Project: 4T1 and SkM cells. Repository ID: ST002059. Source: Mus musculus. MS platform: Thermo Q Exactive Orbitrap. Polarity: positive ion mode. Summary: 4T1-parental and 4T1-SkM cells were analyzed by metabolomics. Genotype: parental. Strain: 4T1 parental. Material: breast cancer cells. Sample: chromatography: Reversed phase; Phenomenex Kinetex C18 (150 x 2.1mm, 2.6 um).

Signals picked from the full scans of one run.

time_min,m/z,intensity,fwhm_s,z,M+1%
3.81,134.530,2.0e6,2,-,-
3.81,120.025,2.0e6,2,-,-
3.81,165.991,1.5e6,2,-,-
3.81,69.994,1.3e6,2,-,-
3.81,336.907,1.0e6,1,-,-
3.81,91.008,1.0e6,2,-,-
3.81,92.503,9.7e5,2,-,-
3.81,316.938,9.3e5,2,-,-
3.81,89.008,9.1e5,1,-,-
3.81,121.023,9.0e5,2,-,-
3.81,176.492,7.7e5,2,-,-
3.81,134.032,7.4e5,2,-,-
3.81,145.954,6.5e5,2,-,-
3.81,136.112,6.3e5,3,-,-
3.81,187.981,5.9e5,2,-,-
3.81,322.887,5.8e5,2,-,-
3.81,184.010,5.8e5,2,-,-
3.81,94.545,5.8e5,2,-,-
3.81,333.912,5.8e5,2,-,-
3.81,324.883,5.1e5,2,-,-
3.81,306.917,4.9e5,1,-,-
3.81,315.929,4.8e5,2,-,-
3.81,95.044,4.6e5,3,-,-
3.81,293.884,4.5e5,1,-,-
3.81,114.558,4.5e5,2,-,-
3.81,236.459,4.4e5,1,-,-
3.81,130.159,1.1e8,2,1,8
3.81,139.988,1.1e8,2,1,4
3.81,181.014,4.4e7,2,1,6
3.81,156.991,3.6e7,2,1,3
3.81,111.519,2.2e7,3,-,-
3.81,207.017,2.0e7,2,1,6
3.81,113.017,1.4e7,2,-,-
3.81,198.017,5.3e6,2,1,6
3.81,143.981,4.8e6,2,-,-
3.81,94.045,4.5e6,3,-,-
3.81,140.996,4.3e6,2,-,-
3.81,185.983,3.8e6,2,-,-
3.81,182.022,3.5e6,2,1,9
3.81,181.988,3.0e6,2,-,-
3.81,115.964,3.0e6,2,-,-
3.81,98.961,2.9e6,2,-,-
3.81,140.986,2.7e6,2,-,-
3.81,188.978,2.6e6,2,-,-
3.81,99.512,2.6e6,3,-,-
3.81,330.915,2.4e6,2,-,-
3.81,160.984,2.0e6,2,-,-
3.81,108.023,1.9e6,4,-,-
3.81,142.991,1.6e6,2,-,-
3.81,208.015,1.6e6,2,-,-
3.81,143.959,1.5e6,2,-,-
3.81,91.006,1.5e6,1,-,-
3.81,142.984,1.5e6,2,-,-
3.81,117.959,1.4e6,2,-,-
3.81,113.518,1.3e6,2,-,-
3.81,145.981,1.2e6,2,-,-
3.81,103.032,1.1e6,3,-,-
3.81,100.510,1.1e6,2,-,-
3.81,284.910,1.1e6,5,-,-
3.81,123.046,1.0e6,2,-,-
3.81,125.972,1.0e6,2,-,-
3.81,100.956,1.0e6,2,-,-
3.81,211.010,9.8e5,2,-,-
3.81,296.971,9.8e5,2,-,-
3.81,123.040,9.8e5,2,-,-
3.81,151.035,9.7e5,2,-,-
3.81,70.013,7.8e5,3,-,-
3.81,143.011,7.5e5,3,-,-
3.81,273.916,7.3e5,1,-,-
3.81,227.009,7.0e5,2,-,-
3.81,152.047,6.9e5,2,-,-
3.81,219.976,6.9e5,2,-,-
3.81,164.067,6.6e5,2,-,-
3.81,190.978,6.4e5,3,-,-
3.81,195.020,6.0e5,7,-,-
3.81,84.959,5.8e5,2,-,-
3.81,225.138,5.7e5,2,-,-
3.81,137.998,5.4e5,2,-,-
3.81,131.021,5.4e5,3,-,-
3.81,320.887,5.2e5,2,-,-
3.81,255.944,5.1e5,2,-,-
3.81,182.012,5.1e5,2,-,-
3.81,289.888,5.0e5,2,-,-
3.81,159.986,4.6e5,2,-,-
3.82,102.034,1.6e8,3,1,0
3.82,122.547,6.9e7,3,1,1
3.82,167.013,4.4e7,2,1,5
3.82,139.018,4.0e7,3,1,4
3.82,81.520,1.6e7,3,-,-
3.82,102.535,1.4e7,3,-,-
3.82,109.522,1.3e7,6,-,-
3.82,90.526,9.6e6,3,-,-
3.82,97.991,9.5e6,3,1,3
3.82,208.039,8.4e6,2,1,10
3.82,123.049,7.3e6,3,-,-
3.82,125.986,5.2e6,2,-,-
3.82,180.044,4.6e6,3,1,7
3.82,195.993,4.6e6,5,-,-
3.82,215.983,3.8e6,3,1,7
3.82,153.993,2.9e6,22,-,-
3.82,312.943,2.8e6,2,-,-
3.82,157.988,2.5e6,3,-,-
3.82,174.957,2.0e6,3,1,8
3.82,102.532,1.9e6,3,-,-
3.82,199.015,1.6e6,3,-,-
3.82,328.915,1.3e6,3,1,32
3.82,271.916,1.2e6,2,-,-
3.82,150.996,1.2e6,4,-,-
3.82,100.011,1.2e6,3,-,-
3.82,103.032,9.3e5,2,-,-
3.82,171.006,8.5e5,2,-,-
3.82,230.005,8.5e5,2,-,-
3.82,325.937,8.3e5,5,1,24
3.82,99.013,8.2e5,2,-,-
3.82,118.028,7.9e5,3,-,-
3.82,237.020,7.7e5,4,-,-
3.82,192.022,7.0e5,4,-,-
3.82,91.027,6.1e5,3,-,-
3.82,138.541,5.9e5,2,-,-
3.82,133.993,5.5e5,4,-,-
3.82,123.545,5.2e5,2,-,-
3.82,70.991,5.2e5,2,-,-
3.82,216.981,5.1e5,4,-,-
3.82,286.906,4.9e5,5,-,-
3.82,89.507,1.6e7,2,-,-
3.82,167.998,8.7e6,5,1,2
3.82,205.017,7.6e6,3,1,7
3.82,130.522,6.4e6,4,-,-
3.82,116.524,4.6e6,4,-,-
3.82,149.988,3.5e6,3,-,-
3.82,163.990,2.2e6,3,-,-
3.82,227.154,1.8e6,3,1,22
3.82,140.951,1.7e6,3,-,-
3.82,126.972,1.5e6,5,-,-
3.82,174.999,1.4e6,2,-,-
3.82,137.037,1.3e6,3,-,-
3.82,68.993,1.0e6,2,-,-
3.82,124.956,8.2e5,5,-,-
3.82,119.014,7.3e5,8,-,-
3.82,109.042,5.8e5,2,-,-
3.82,203.022,5.3e5,3,-,-
3.82,104.532,4.4e5,3,-,-
3.83,125.529,2.1e6,3,-,-
3.83,99.531,2.0e6,3,-,-
3.83,161.494,4.7e5,3,2,35
3.83,117.028,8.0e5,2,-,-
3.84,88.509,1.1e6,2,-,-
3.84,168.999,7.8e5,5,-,-
3.84,178.991,1.1e6,16,-,-
3.84,165.983,8.7e5,11,-,-
3.85,84.057,8.3e5,5,-,-
3.86,223.988,3.8e6,17,-,-
3.86,266.937,1.2e6,6,1,12
3.86,173.030,8.0e5,17,-,-
3.87,83.060,1.3e8,20,1,5
3.88,130.522,2.6e6,11,-,-
3.88,89.008,5.9e5,11,-,-
3.89,98.984,5.1e5,15,-,-
3.91,89.507,2.0e7,5,-,-
3.91,84.057,9.0e5,6,-,-
3.91,172.956,9.1e6,11,-,-
3.91,213.983,8.4e6,8,1,5
3.91,131.929,5.0e5,11,-,-
3.92,88.509,1.3e6,3,-,-
3.93,282.910,7.2e6,10,1,13
3.93,174.953,2.6e6,12,-,-
3.93,117.028,1.0e6,8,-,-
3.93,234.956,7.9e5,21,-,-
3.93,131.035,7.3e5,9,-,-
3.93,241.883,5.7e5,9,-,-
3.93,211.987,5.0e5,9,-,-
3.93,183.989,2.0e6,3,-,-
3.94,130.533,7.4e6,15,-,-
3.94,170.961,5.5e5,9,-,-
3.94,129.536,4.6e5,8,-,-
3.94,97.968,9.6e5,2,-,-
3.95,91.504,5.7e5,7,-,-
3.95,110.020,3.3e8,18,1,0
3.95,110.521,3.1e7,15,-,-
3.95,89.507,2.9e7,16,-,-
3.95,109.022,2.1e7,19,-,-
3.95,68.993,2.2e6,6,-,-
3.95,109.524,1.5e6,17,-,-
3.95,280.915,8.2e5,9,-,-
3.95,119.025,6.1e5,15,-,-
3.95,90.007,5.3e5,7,-,-
3.96,154.990,1.7e8,18,1,4
3.96,182.985,7.0e7,20,1,4
3.96,196.017,2.5e7,11,1,4
3.96,152.995,1.1e7,18,1,4
3.96,138.995,1.0e7,8,1,4
3.96,224.011,6.4e6,10,-,-
3.96,180.990,4.1e6,18,1,5
3.96,328.915,3.8e6,6,1,9
3.96,155.991,2.7e6,18,-,-
3.96,97.514,2.5e6,16,-,-
3.96,180.022,1.7e6,7,1,7
3.96,194.021,1.5e6,8,-,-
3.96,90.008,1.4e6,8,-,-
3.96,111.968,1.2e6,8,-,-
3.96,97.969,1.2e6,3,-,-
3.96,287.888,1.1e6,8,-,-
3.96,318.886,1.1e6,9,-,-
3.96,200.995,1.0e6,20,-,-
3.96,155.987,1.0e6,18,-,-
3.96,157.006,6.2e5,7,-,-
3.96,115.964,6.1e5,2,-,-
3.96,137.000,5.4e5,9,-,-
3.96,72.937,5.0e5,3,-,-
3.98,88.509,1.5e6,4,-,-
3.98,117.028,1.0e6,2,-,-
3.98,131.035,5.8e5,6,-,-
3.98,175.492,5.5e5,12,-,-
3.99,115.964,6.1e5,2,-,-
3.99,90.507,1.1e6,4,-,-
3.99,112.519,5.7e5,3,-,-
4.00,68.993,2.1e6,5,-,-
4.01,99.014,2.7e6,33,-,-
4.01,97.969,8.3e5,5,-,-
4.01,117.028,8.5e5,2,-,-
4.02,112.519,5.4e5,2,-,-
4.03,90.008,1.2e6,3,-,-
4.03,99.012,7.4e5,31,-,-
4.04,132.102,1.5e6,6,1,6
4.04,88.509,1.2e6,2,-,-
4.04,119.523,8.2e5,12,-,-
4.05,90.507,1.0e6,4,-,-
4.05,117.028,8.5e5,6,-,-
4.05,112.520,4.8e5,3,-,-
4.05,145.035,1.1e6,28,-,-
4.05,77.999,1.0e6,9,-,-
4.05,115.964,6.9e5,8,-,-
4.05,91.504,5.1e5,5,-,-
4.05,72.937,4.5e5,4,-,-
4.07,88.509,1.1e6,3,-,-
4.08,90.008,1.2e6,4,-,-
4.08,68.993,1.6e6,2,-,-
4.08,77.999,1.1e6,19,-,-
4.08,98.014,1.1e6,43,-,-
4.10,111.968,1.2e6,4,-,-
4.10,96.961,5.8e5,4,-,-
4.11,183.989,2.5e6,14,-,-
4.11,97.968,7.1e5,7,-,-
4.11,112.967,6.1e5,32,-,-
4.11,212.011,5.5e5,19,-,-
4.14,111.968,1.1e6,3,-,-
4.14,135.992,5.5e5,13,-,-
4.14,147.970,4.4e5,11,-,-
4.15,113.964,2.2e7,38,1,2
4.15,199.988,1.4e7,12,1,4
4.15,137.987,8.5e6,15,1,4
4.15,171.993,5.5e6,13,-,-
4.15,128.951,4.5e6,14,1,2
4.15,227.982,3.1e6,12,1,7
4.15,111.984,1.8e6,16,-,-
4.15,197.992,8.4e5,11,-,-
4.15,276.896,7.8e5,13,-,-
4.15,90.507,7.2e5,3,-,-
4.15,117.028,6.6e5,9,-,-
4.15,130.966,6.3e5,5,-,-
4.15,299.912,6.3e5,9,-,-
4.15,170.985,5.2e5,30,-,-
4.15,168.484,4.7e5,8,2,11
4.15,179.014,4.4e5,19,-,-
4.15,98.512,3.9e7,34,-,-
4.15,81.520,2.5e6,3,-,-
4.15,304.891,1.4e6,13,-,-
4.15,88.509,9.3e5,4,-,-
4.15,294.862,4.9e5,10,-,-
4.15,105.520,4.7e5,34,-,-
4.17,90.008,8.8e5,3,-,-
4.18,68.993,1.1e6,3,-,-
4.19,169.977,2.2e6,15,-,-
4.20,156.966,4.8e5,18,-,-
4.21,186.956,4.3e6,17,-,-
4.21,97.514,2.3e6,18,-,-
4.21,111.968,1.1e6,22,-,-
4.22,130.966,7.1e5,21,-,-
4.22,96.961,4.8e5,1,-,-
4.22,114.967,4.6e5,37,1,15
4.22,158.961,8.8e6,21,1,2
4.22,90.008,7.1e5,6,-,-
4.25,68.993,7.7e5,5,-,-
4.27,176.972,1.1e6,32,-,-
4.29,115.964,6.9e5,13,-,-
4.37,141.959,6.9e6,45,1,3
4.40,100.510,4.7e5,24,-,-
4.41,131.974,5.2e6,27,1,2
4.45,99.512,1.2e6,29,-,-
4.51,159.969,3.7e6,34,-,-
4.52,81.520,1.1e6,3,-,-
4.57,81.520,1.0e6,1,-,-
4.60,81.520,9.7e5,2,-,-
4.64,81.520,9.6e5,2,-,-
4.67,81.520,8.8e5,3,-,-
4.72,81.520,8.9e5,3,-,-
4.80,81.520,8.7e5,4,-,-
4.80,110.522,4.5e5,6,-,-
4.86,81.520,8.7e5,3,-,-
4.91,81.520,9.5e5,3,-,-
